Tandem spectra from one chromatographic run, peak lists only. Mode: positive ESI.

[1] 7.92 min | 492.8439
115.1058 (177), 130.0575 (172), 173.1547 (140), 177.1598 (156), 179.1409 (107), 207.1272 (145), 211.0865 (183), 254.1551 (183), 267.2731 (140), 268.2792 (134), 271.1572 (140), 311.2943 (999), 312.2987 (467), 327.2021 (231), 344.0513 (193), 378.7540 (279), 421.2419 (118), 443.3680 (156)

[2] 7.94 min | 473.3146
89.0567 (459), 99.0796 (143), 102.0689 (184), 119.0979 (224), 133.0876 (161), 134.0973 (207), 162.9079 (189), 175.0956 (172), 175.1324 (178), 177.1131 (373), 205.0915 (143), 267.2848 (235), 288.1549 (166), 291.2156 (189), 311.2949 (999), 386.9717 (155), 395.3353 (149), 471.3257 (534)

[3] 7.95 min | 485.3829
95.0871 (31), 119.0836 (36), 137.1285 (42), 145.1045 (42), 207.2076 (33), 217.0133 (33), 220.0954 (51), 267.2667 (67), 283.1735 (46), 311.2967 (165), 312.2969 (51), 333.1716 (34), 371.2670 (41), 465.9816 (44), 478.3764 (41), 482.7723 (33), 483.3319 (290), 485.3789 (999)

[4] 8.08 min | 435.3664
89.0605 (102), 98.9501 (57), 98.9851 (999), 151.0745 (52), 182.1567 (45), 265.2169 (50), 267.1708 (48), 432.3533 (41), 433.2586 (69)

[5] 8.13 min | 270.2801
81.0713 (14), 85.1031 (16), 88.9790 (15), 95.0860 (17), 97.1010 (18), 252.2725 (22), 253.2771 (13), 270.2811 (999)

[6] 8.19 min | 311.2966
87.0440 (56), 127.1155 (36), 186.0953 (36), 226.2096 (45), 270.2664 (65), 293.2631 (35), 311.2974 (999)

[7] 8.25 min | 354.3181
77.0050 (121), 79.0477 (81), 117.0749 (136), 129.0746 (108), 131.0884 (78), 138.9847 (98), 147.0907 (78), 149.0976 (70), 178.1189 (86), 312.3237 (148), 313.2955 (164), 314.3242 (73), 331.3020 (999), 332.2784 (96), 333.2851 (68), 350.8721 (86), 352.3576 (96), 354.3177 (252)

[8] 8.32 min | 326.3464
88.0770 (723), 98.9835 (999), 131.0867 (383), 152.1152 (723), 175.1116 (489), 213.1850 (553), 217.8819 (744), 235.2336 (446), 267.1644 (532), 284.2884 (361), 289.2787 (510), 307.1759 (425), 307.2789 (595), 324.3226 (340)

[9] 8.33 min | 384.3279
97.1022 (199), 109.1017 (93), 127.1423 (48), 202.1145 (87), 219.2215 (123), 226.2202 (90), 295.1757 (48), 321.3159 (141), 338.3319 (114), 338.3586 (123), 338.7634 (54), 339.3501 (144), 352.2151 (132), 377.1515 (66), 382.3208 (81), 384.3313 (999)

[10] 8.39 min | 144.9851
103.9594 (49), 121.9672 (999), 122.9679 (97), 131.9624 (513), 144.9823 (184)

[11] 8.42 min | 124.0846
81.0688 (37), 124.0879 (999)

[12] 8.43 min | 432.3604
81.0707 (55), 98.9847 (999), 152.0796 (70), 164.0834 (183), 165.0532 (77), 178.0938 (52), 189.0891 (43), 191.1069 (726), 192.1097 (96), 267.1694 (75), 414.3625 (41), 430.3714 (56), 432.3572 (566)

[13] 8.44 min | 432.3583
98.9846 (999), 137.1371 (50), 143.0880 (67), 151.0717 (61), 152.0777 (88), 163.1180 (54), 164.0813 (167), 167.0709 (50), 189.0898 (218), 190.1007 (117), 191.1093 (545), 192.1145 (148), 196.9487 (52), 267.1671 (106), 284.0737 (52), 404.3170 (50), 430.3741 (77), 432.3614 (778)

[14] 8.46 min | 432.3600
98.9857 (999), 102.9502 (54), 109.1108 (70), 116.9926 (83), 133.0686 (57), 135.0818 (66), 151.0741 (50), 162.0691 (46), 163.0816 (46), 164.0836 (146), 164.9918 (54), 190.0940 (54), 191.1105 (144), 193.1569 (70), 197.0177 (59), 258.2013 (50), 281.1408 (52), 297.1043 (50)

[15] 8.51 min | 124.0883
116.9719 (52), 124.0862 (999)

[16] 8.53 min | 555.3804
101.0621 (65), 117.0878 (67), 131.0696 (60), 131.0851 (79), 147.1185 (72), 166.0912 (62), 175.1303 (60), 212.1404 (79), 271.2724 (72), 280.2621 (146), 282.2762 (115), 293.2236 (67), 373.1108 (62), 384.0347 (74), 434.0094 (62), 536.5343 (67), 553.8420 (118), 555.3885 (999)

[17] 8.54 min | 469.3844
122.1122 (38), 162.9061 (27), 298.9213 (27), 422.3495 (29), 423.3393 (30), 427.2826 (30), 464.7379 (35), 466.3002 (43), 466.3924 (35), 466.4862 (32), 466.5361 (646), 467.3373 (82), 467.4503 (47), 467.5029 (29), 467.5397 (435), 469.3868 (999)

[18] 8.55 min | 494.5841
89.0625 (279), 97.0995 (346), 98.9835 (999), 157.1220 (480), 161.0462 (288), 175.1304 (250), 180.8555 (269), 251.1541 (327), 267.1639 (269), 331.2498 (432), 332.0326 (279), 339.2968 (346), 357.7200 (250), 377.3906 (413), 380.7894 (269), 435.3528 (356), 453.3369 (259), 457.3485 (288)

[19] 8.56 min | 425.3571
87.0434 (134), 117.0792 (34), 121.0323 (55), 132.0886 (46), 138.1380 (34), 155.1054 (42), 161.9668 (46), 163.1145 (41), 207.0877 (32), 211.2034 (34), 303.2322 (42), 393.3405 (48), 399.0846 (44), 408.3949 (64), 423.3651 (41), 423.4099 (42), 423.4466 (46), 425.3609 (999)

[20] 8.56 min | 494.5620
89.0614 (28), 95.0871 (24), 98.9828 (26), 212.1616 (27), 212.9350 (28), 239.1188 (32), 240.8823 (28), 246.1577 (28), 265.1693 (30), 270.3097 (29), 341.3568 (28), 391.1902 (21), 435.3794 (34), 451.1461 (26), 491.0575 (21), 492.5508 (69), 493.0148 (22), 494.5683 (999)

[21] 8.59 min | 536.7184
81.0319 (85), 87.0437 (131), 99.0738 (85), 117.0924 (373), 141.1661 (72), 175.1286 (106), 186.1263 (190), 215.1494 (103), 223.0557 (72), 281.2894 (77), 282.2794 (999), 299.3092 (219), 311.2901 (180), 371.1007 (129), 390.2390 (80), 475.3021 (82), 515.4291 (88), 533.3692 (75)

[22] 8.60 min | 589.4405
87.0467 (396), 99.0796 (311), 101.0948 (225), 115.1107 (542), 117.0923 (999), 131.0869 (213), 173.1436 (201), 175.1309 (718), 227.1924 (250), 291.2103 (256), 310.3150 (268), 334.2425 (317), 352.2523 (201), 574.6071 (207), 586.5007 (262), 586.9275 (256), 587.3729 (237), 587.5428 (292)

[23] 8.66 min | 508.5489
75.1012 (27), 111.1180 (30), 161.1314 (33), 175.1830 (33), 240.2531 (27), 253.2637 (30), 256.2642 (75), 257.2664 (57), 284.2934 (37), 339.3314 (39), 357.2064 (28), 392.8054 (25), 402.0840 (28), 436.3575 (24), 447.3995 (27), 465.3781 (39), 490.3616 (30), 508.5456 (999)

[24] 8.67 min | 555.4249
117.0914 (37), 133.0834 (32), 142.9359 (28), 145.0933 (31), 171.0025 (28), 281.2658 (37), 297.2814 (29), 373.3884 (30), 433.1868 (31), 509.2958 (28), 535.5120 (43), 552.0467 (37), 552.3531 (55), 552.5278 (28), 553.3362 (56), 553.4203 (38), 553.4870 (53), 555.4268 (999)

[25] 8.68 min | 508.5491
111.1148 (34), 117.0844 (22), 133.0999 (25), 142.0247 (33), 202.1013 (37), 227.1816 (25), 227.2041 (24), 228.2233 (40), 256.2672 (73), 264.1247 (31), 282.2769 (26), 309.8225 (24), 340.3320 (23), 500.7988 (24), 505.3203 (23), 505.5644 (23), 506.4955 (25), 508.5468 (999)

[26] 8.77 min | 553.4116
81.0316 (84), 87.0434 (96), 117.0886 (156), 150.0516 (53), 153.0063 (51), 166.1155 (46), 175.1259 (83), 186.1244 (180), 282.2920 (88), 295.2712 (53), 384.7418 (57), 525.0539 (67), 550.4912 (51), 550.6310 (100), 551.4936 (70), 551.6278 (78), 551.8623 (48), 553.4098 (999)

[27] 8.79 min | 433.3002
98.9842 (999), 194.9971 (66), 431.3484 (176), 433.3022 (133)

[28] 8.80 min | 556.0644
81.0317 (211), 117.0920 (999), 118.0948 (103), 175.1365 (367), 186.1267 (148), 204.1545 (143), 215.1485 (166), 233.1747 (159), 244.1687 (188), 263.1757 (95), 291.2155 (116), 302.2343 (132), 320.2415 (108), 389.2451 (116), 429.2850 (100), 553.2785 (106), 553.4108 (745), 554.4213 (542)

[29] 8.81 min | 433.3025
81.0719 (63), 98.9846 (999), 130.0905 (40), 164.9762 (40), 167.0733 (77), 179.0025 (41), 180.0007 (60), 194.9989 (157), 197.0116 (49), 198.9843 (46), 213.0064 (72), 229.0021 (43), 249.0886 (50), 250.0789 (40), 267.1767 (95), 362.2707 (46), 431.3549 (167), 433.2992 (293)

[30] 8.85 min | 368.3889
93.0689 (61), 102.0924 (57), 126.0537 (55), 167.1627 (57), 183.1821 (46), 184.1694 (94), 184.8557 (40), 200.1980 (59), 208.2006 (55), 267.9999 (55), 284.2998 (42), 285.3060 (94), 286.3008 (42), 349.3204 (103), 366.2820 (53), 368.3911 (999)

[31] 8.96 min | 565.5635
117.0922 (391), 157.1052 (108), 175.1347 (466), 233.1744 (120), 264.8253 (132), 281.2929 (310), 282.2816 (999), 283.2844 (346), 299.3041 (295), 309.3313 (280), 310.3106 (821), 311.2864 (117), 311.3148 (169), 327.3364 (298), 328.3403 (202), 562.3217 (117), 563.3389 (153), 565.5563 (972)

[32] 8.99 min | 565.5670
81.0321 (124), 117.0925 (320), 175.1336 (296), 181.1254 (59), 233.1799 (64), 247.8322 (59), 281.2918 (150), 282.2814 (906), 283.2821 (337), 291.1864 (61), 309.3287 (152), 310.3119 (999), 311.3111 (155), 327.3261 (144), 328.3499 (89), 562.3284 (56), 562.4341 (54), 565.5699 (745)

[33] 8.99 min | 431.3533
98.9857 (999), 116.9928 (63), 135.0789 (58), 139.0763 (75), 148.0530 (60), 151.0779 (65), 165.0620 (93), 167.0661 (221), 207.1111 (50), 213.0072 (53), 220.1090 (58), 267.1546 (60), 267.1768 (108), 301.1542 (68), 329.2804 (63), 429.1823 (55), 429.2816 (169), 431.3574 (782)

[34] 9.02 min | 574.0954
81.0306 (197), 99.0800 (273), 101.0975 (136), 108.0878 (203), 115.0739 (131), 117.0945 (999), 175.1327 (482), 186.1059 (259), 204.1483 (168), 215.1561 (264), 233.1732 (299), 234.1812 (226), 244.1743 (160), 270.7113 (142), 407.2965 (157), 430.2945 (136), 471.3839 (125), 571.4604 (165)

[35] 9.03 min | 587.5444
89.0608 (340), 112.0694 (516), 115.1150 (362), 117.0920 (999), 154.1079 (406), 159.1377 (340), 186.1275 (406), 215.1431 (362), 244.1633 (450), 352.2519 (516), 383.9347 (373), 396.9557 (362), 475.1895 (318), 505.3224 (384), 512.0429 (746), 516.3472 (373), 574.3780 (318), 586.0156 (417)

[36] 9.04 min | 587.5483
117.0910 (73), 175.1358 (98), 199.1458 (63), 215.1457 (58), 293.2408 (58), 305.2125 (59), 320.1495 (71), 348.2559 (82), 427.3076 (109), 467.3158 (81), 475.1841 (113), 476.3336 (73), 531.2464 (104), 584.4668 (94), 585.0919 (71), 585.4219 (144), 585.4734 (194), 587.5525 (999)

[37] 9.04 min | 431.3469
98.9842 (999), 111.0792 (61), 165.0554 (61), 165.0919 (59), 167.0696 (161), 175.0765 (65), 207.1022 (53), 273.2198 (49), 411.3714 (50), 429.2797 (146), 429.3653 (45), 429.4218 (53), 431.3453 (294)

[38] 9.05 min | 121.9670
121.9666 (999), 122.0969 (285)

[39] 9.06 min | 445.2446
109.1049 (101), 113.0964 (60), 123.0864 (60), 139.1456 (44), 163.1198 (49), 165.0970 (137), 180.1019 (70), 203.1079 (41), 205.1049 (49), 351.7685 (47), 399.0362 (70), 399.2372 (49), 400.2287 (67), 402.9679 (70), 427.3651 (67), 428.3739 (91), 443.3349 (502), 445.2425 (999)

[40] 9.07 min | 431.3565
81.0682 (102), 86.1082 (66), 98.9851 (999), 164.0844 (66), 165.0543 (90), 165.0918 (203), 167.0696 (95), 191.1032 (66), 193.0917 (71), 207.1010 (179), 267.1765 (58), 312.3014 (66), 366.9479 (66), 394.1353 (60), 429.2859 (128), 429.3163 (79), 429.3721 (113), 431.3501 (427)

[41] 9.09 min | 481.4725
87.0425 (149), 121.0532 (139), 183.2113 (134), 226.2179 (592), 227.2078 (149), 243.2428 (464), 281.2993 (155), 282.2804 (999), 283.2787 (335), 284.3166 (129), 299.3015 (144), 433.3686 (134), 453.3025 (134), 463.4638 (263), 479.2874 (319), 479.3308 (180), 479.4490 (165), 481.4795 (938)

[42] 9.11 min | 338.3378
81.0664 (96), 83.0846 (82), 95.0848 (55), 100.0754 (118), 120.9230 (57), 125.0993 (123), 126.1364 (55), 128.1084 (86), 137.1280 (61), 140.9592 (66), 155.1404 (71), 157.1430 (64), 177.1640 (121), 198.1896 (57), 212.2044 (73), 240.2564 (55), 303.3154 (80), 338.3420 (999)

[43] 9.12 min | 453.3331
97.0980 (88), 98.9872 (115), 187.0356 (999), 188.0439 (121), 203.1725 (69), 228.2735 (62), 284.8000 (79), 285.0087 (75), 285.8248 (52), 353.2180 (62), 436.5016 (75), 437.3366 (72), 450.4114 (52), 450.7306 (92)

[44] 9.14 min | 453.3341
98.9901 (82), 102.0989 (69), 164.1083 (69), 178.1652 (43), 186.0717 (43), 187.0365 (939), 313.1786 (71), 394.9801 (39), 417.1078 (41), 450.3826 (45), 453.3321 (999)

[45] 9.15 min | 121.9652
96.0797 (37), 121.9660 (999)

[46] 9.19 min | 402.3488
87.0450 (66), 124.0427 (92), 136.0518 (168), 137.0575 (310), 138.0676 (102), 163.0757 (158), 177.0957 (148), 190.8987 (139), 227.1997 (148), 240.8878 (89), 295.2308 (102), 327.1949 (122), 354.2241 (53), 356.3227 (59), 386.1317 (56), 400.2712 (135), 400.3041 (69), 402.3506 (999)

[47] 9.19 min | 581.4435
82.9359 (66), 133.0974 (68), 161.1312 (64), 166.0959 (64), 175.1378 (60), 279.2325 (54), 283.2793 (98), 296.2532 (100), 310.3152 (98), 311.3090 (124), 324.2857 (146), 389.2643 (64), 418.8202 (70), 455.4164 (60), 561.4436 (54), 563.0214 (88), 579.2556 (92), 581.4401 (999)

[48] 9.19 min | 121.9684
90.9356 (49), 121.9662 (999)

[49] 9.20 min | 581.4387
87.0461 (26), 133.0937 (28), 215.1449 (31), 229.1547 (28), 308.2908 (35), 310.3067 (52), 324.2897 (57), 513.6697 (29), 516.9870 (31), 563.5413 (34), 565.4368 (26), 578.8519 (26), 579.2537 (32), 579.3329 (29), 579.4232 (26), 579.4922 (28), 579.5474 (48), 581.4423 (999)

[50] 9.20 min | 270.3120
85.1041 (766), 123.1167 (600), 209.1934 (800), 233.1193 (633), 241.1843 (999)

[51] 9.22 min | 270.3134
84.0799 (58), 85.0984 (108), 123.1165 (53), 142.1315 (68), 205.1645 (83), 228.2361 (78), 228.2589 (53), 270.3158 (999)

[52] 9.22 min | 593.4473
115.0775 (172), 117.0925 (999), 175.1329 (420), 186.1257 (377), 215.1445 (112), 244.1234 (165), 244.1658 (255), 291.2230 (241), 292.2178 (155), 310.3104 (427), 327.3425 (152), 352.2371 (149), 453.3268 (109), 590.3903 (142), 590.4330 (228), 590.5510 (116), 590.7314 (103), 591.3820 (139)

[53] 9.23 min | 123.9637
83.0611 (116), 84.0522 (111), 123.9640 (999)

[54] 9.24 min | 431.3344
83.0874 (83), 98.8734 (86), 98.9847 (999), 116.9943 (81), 151.0767 (103), 163.1127 (175), 165.0569 (85), 165.0898 (334), 167.0713 (419), 175.0739 (161), 177.0908 (94), 189.0897 (86), 193.0902 (90), 205.1176 (113), 207.1022 (107), 267.1776 (86), 429.2897 (240), 429.3731 (342)

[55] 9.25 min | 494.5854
98.9839 (999), 116.9960 (155), 133.0889 (141), 151.1478 (136), 186.9657 (145), 242.2821 (116), 267.1678 (218), 273.0720 (131), 342.7708 (126), 435.3583 (218), 436.3635 (257), 453.3190 (218), 453.4400 (136), 454.3337 (121), 457.3442 (126), 467.3817 (145), 492.5417 (179), 492.8393 (141)

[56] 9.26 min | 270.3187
108.0425 (52), 155.1032 (75), 166.1615 (68), 168.1416 (57), 195.1152 (60), 252.1899 (81), 270.3162 (999)

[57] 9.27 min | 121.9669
83.0586 (37), 93.0581 (49), 121.9676 (999)

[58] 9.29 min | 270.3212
81.0715 (589), 189.1102 (999), 226.2549 (512)

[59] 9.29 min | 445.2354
107.9678 (93), 131.0821 (77), 135.1181 (141), 139.0784 (77), 165.0910 (100), 172.0842 (84), 183.0644 (87), 193.0849 (93), 212.0544 (103), 317.1525 (112), 317.2117 (77), 326.2606 (90), 341.1866 (84), 353.6870 (80), 417.3885 (90), 427.3644 (93), 443.3340 (861), 445.2407 (999)

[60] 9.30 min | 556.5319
87.0487 (220), 89.0622 (423), 124.0850 (271), 157.1259 (226), 203.1259 (271), 252.2656 (231), 270.2764 (322), 271.2836 (237), 282.2821 (260), 536.5298 (418), 538.5092 (999), 553.2936 (282), 553.3452 (457), 553.4832 (260), 553.8533 (243), 554.4276 (508), 554.4804 (305), 554.8675 (310)

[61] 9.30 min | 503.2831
228.2068 (77), 255.9468 (88), 262.2453 (54), 301.0091 (59), 302.2849 (52), 311.1847 (67), 329.2522 (54), 335.2131 (77), 401.3294 (83), 407.8259 (57), 411.3987 (132), 416.2179 (72), 469.3441 (70), 482.3562 (70), 501.2935 (54), 501.3444 (70), 501.3819 (59), 503.2814 (999)

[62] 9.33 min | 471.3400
89.0617 (78), 145.0118 (89), 147.1145 (137), 199.1703 (75), 229.1214 (45), 239.2371 (81), 252.0030 (73), 260.2313 (70), 305.7509 (73), 363.1636 (70), 423.2657 (47), 455.1614 (56), 468.3565 (78), 468.5389 (154), 469.1068 (47), 469.3341 (106), 469.3957 (70), 471.3355 (999)

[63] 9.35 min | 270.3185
83.0890 (94), 85.0972 (127), 149.0764 (69), 149.0917 (61), 156.0169 (64), 187.1179 (72), 252.1675 (69), 253.1499 (50), 254.2508 (77), 270.3179 (999)

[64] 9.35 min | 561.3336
79.0563 (105), 99.0818 (131), 141.0899 (105), 161.0830 (120), 281.8745 (124), 282.2791 (564), 299.3103 (364), 307.2441 (105), 309.3293 (169), 310.3122 (966), 327.3328 (323), 349.8965 (113), 415.2368 (113), 457.2806 (143), 515.3143 (263), 521.4633 (128), 559.3745 (999), 559.5200 (387)

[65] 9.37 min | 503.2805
87.0450 (50), 181.1481 (45), 189.0912 (54), 190.9716 (47), 228.1770 (56), 233.1774 (47), 300.2347 (56), 302.2787 (59), 399.1926 (63), 411.2334 (59), 415.2289 (50), 436.7443 (45), 457.2776 (217), 458.2811 (43), 500.3762 (90), 501.3058 (90), 501.3881 (226), 503.2864 (999)

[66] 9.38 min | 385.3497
95.0790 (162), 105.0662 (150), 109.0617 (144), 123.0805 (137), 135.1212 (181), 137.0929 (162), 145.1367 (225), 179.0591 (200), 187.1452 (150), 216.9243 (137), 240.2751 (206), 248.0575 (137), 273.2601 (119), 275.2845 (237), 338.3481 (243), 341.1832 (312), 383.2756 (606), 385.3464 (999)

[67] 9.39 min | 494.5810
86.0597 (253), 97.1052 (220), 98.9840 (999), 117.0906 (206), 126.0943 (233), 240.2208 (160), 242.2789 (140), 254.2486 (166), 270.3167 (166), 283.2647 (220), 318.8011 (213), 378.3134 (153), 388.8001 (260), 429.2215 (146), 454.3128 (213), 489.8109 (187), 491.3414 (153), 492.5490 (366)

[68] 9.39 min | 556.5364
89.0259 (145), 99.0827 (253), 109.1046 (169), 156.9394 (192), 190.9008 (155), 252.2707 (202), 270.2851 (211), 284.2935 (169), 296.2611 (141), 455.5079 (178), 538.5160 (502), 538.6097 (160), 553.2834 (155), 553.3507 (356), 553.4644 (136), 553.8364 (347), 553.8784 (150), 556.5341 (999)

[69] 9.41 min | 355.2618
105.0751 (61), 131.0884 (66), 135.1200 (74), 141.0892 (66), 142.0685 (79), 147.0827 (74), 155.1118 (130), 163.1064 (79), 174.1556 (110), 185.1370 (87), 213.1750 (82), 220.2234 (76), 225.1612 (69), 241.0854 (92), 241.1941 (66), 295.2469 (66), 353.2037 (66), 355.2668 (999)

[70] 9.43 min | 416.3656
76.0407 (70), 79.0593 (67), 82.9467 (54), 85.1056 (110), 120.0884 (63), 150.0632 (99), 151.0758 (999), 163.0818 (61), 177.0907 (164), 187.1128 (74), 191.1091 (281), 205.1244 (141), 211.0440 (85), 247.1557 (58), 327.2207 (74), 340.2047 (67), 414.2845 (85), 416.3659 (714)

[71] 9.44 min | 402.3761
81.0708 (105), 95.0845 (102), 111.1166 (82), 122.0951 (69), 133.1004 (67), 156.0930 (49), 161.1308 (49), 180.1443 (49), 187.1490 (46), 190.8895 (72), 259.0653 (46), 259.2485 (82), 334.2157 (79), 384.3287 (115), 400.2206 (61), 400.2717 (64), 400.3085 (56), 402.3731 (999)

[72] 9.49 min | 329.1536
83.0391 (595), 135.1186 (489), 158.9671 (489), 292.1875 (659), 312.3319 (361), 327.2090 (999), 327.2432 (574)

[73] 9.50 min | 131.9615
86.0969 (170), 121.9443 (44), 121.9669 (999), 123.9655 (50), 131.9608 (410)

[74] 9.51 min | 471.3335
81.0705 (71), 121.0135 (52), 127.1067 (83), 130.9147 (56), 135.1175 (49), 153.1239 (64), 163.1520 (76), 181.9013 (54), 197.0932 (49), 258.2139 (49), 265.1584 (52), 284.8225 (71), 305.1665 (74), 388.1328 (71), 468.5442 (66), 469.3178 (71), 469.5580 (54), 471.3297 (999)

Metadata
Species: Homo sapiens
Acquired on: maXis impact HD
This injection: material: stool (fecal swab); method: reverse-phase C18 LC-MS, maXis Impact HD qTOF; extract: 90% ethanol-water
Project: American Gut Phase 1 - Metabolomics
Accession: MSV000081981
